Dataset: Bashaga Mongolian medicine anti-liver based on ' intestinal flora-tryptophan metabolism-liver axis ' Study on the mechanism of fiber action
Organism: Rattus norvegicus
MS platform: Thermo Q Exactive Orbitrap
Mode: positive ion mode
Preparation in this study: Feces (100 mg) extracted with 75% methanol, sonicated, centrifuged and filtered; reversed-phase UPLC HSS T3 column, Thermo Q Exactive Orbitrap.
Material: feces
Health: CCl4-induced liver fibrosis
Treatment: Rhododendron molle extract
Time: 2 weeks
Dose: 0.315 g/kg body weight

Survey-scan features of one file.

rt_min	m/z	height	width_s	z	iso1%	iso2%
6.41	519.3110	4.3e5	17	-	-	-
6.41	689.4413	3.2e5	9	-	-	-
6.45	582.3420	2.5e6	9	1	36	-
6.45	773.4925	2.4e6	9	-	-	-
6.45	327.2680	9.7e5	11	-	-	-
6.45	146.0600	9.3e5	11	-	-	-
6.45	486.2296	8.8e5	9	-	-	-
6.45	575.4889	8.7e5	11	1	30	-
6.45	439.3561	8.5e5	22	-	-	-
6.45	488.2302	7.4e5	9	-	-	-
6.45	527.3841	7.4e5	9	-	-	-
6.45	192.0653	6.6e5	9	-	-	-
6.45	247.1404	6.4e5	9	-	-	-
6.45	346.3315	6.2e5	15	-	-	-
6.45	505.4109	5.6e5	11	-	-	-
6.45	414.2150	5.6e5	9	-	-	-
6.45	256.1456	5.4e5	9	-	-	-
6.45	319.2417	5.0e5	9	-	-	-
6.45	267.6538	4.7e5	9	-	-	-
6.45	407.3021	4.7e5	9	-	-	-
6.45	265.1510	4.2e5	9	-	-	-
6.45	289.1796	4.0e5	13	-	-	-
6.45	331.2067	2.7e5	13	-	-	-
6.45	379.3318	2.4e5	9	-	-	-
6.45	273.1847	2.4e5	22	-	-	-
6.45	305.2473	2.0e5	26	-	-	-
6.48	452.4208	1.6e6	13	1	26	-
6.48	323.2215	1.4e6	6	-	-	-
6.48	406.3312	1.3e6	9	-	-	-
6.48	162.0550	1.2e6	17	-	-	-
6.48	208.0603	9.7e5	15	-	-	-
6.48	427.3536	8.8e5	17	-	-	-
6.48	616.4259	8.3e5	15	1	28	-
6.48	424.2511	6.3e5	9	-	-	-
6.48	580.3263	4.9e5	11	-	-	-
6.48	305.2110	3.9e5	9	-	-	-
6.48	615.3636	3.4e5	9	-	-	-
6.48	562.3174	2.7e5	6	-	-	-
6.48	111.5411	2.0e5	52	-	-	-
6.52	390.3211	2.6e6	13	1	22	-
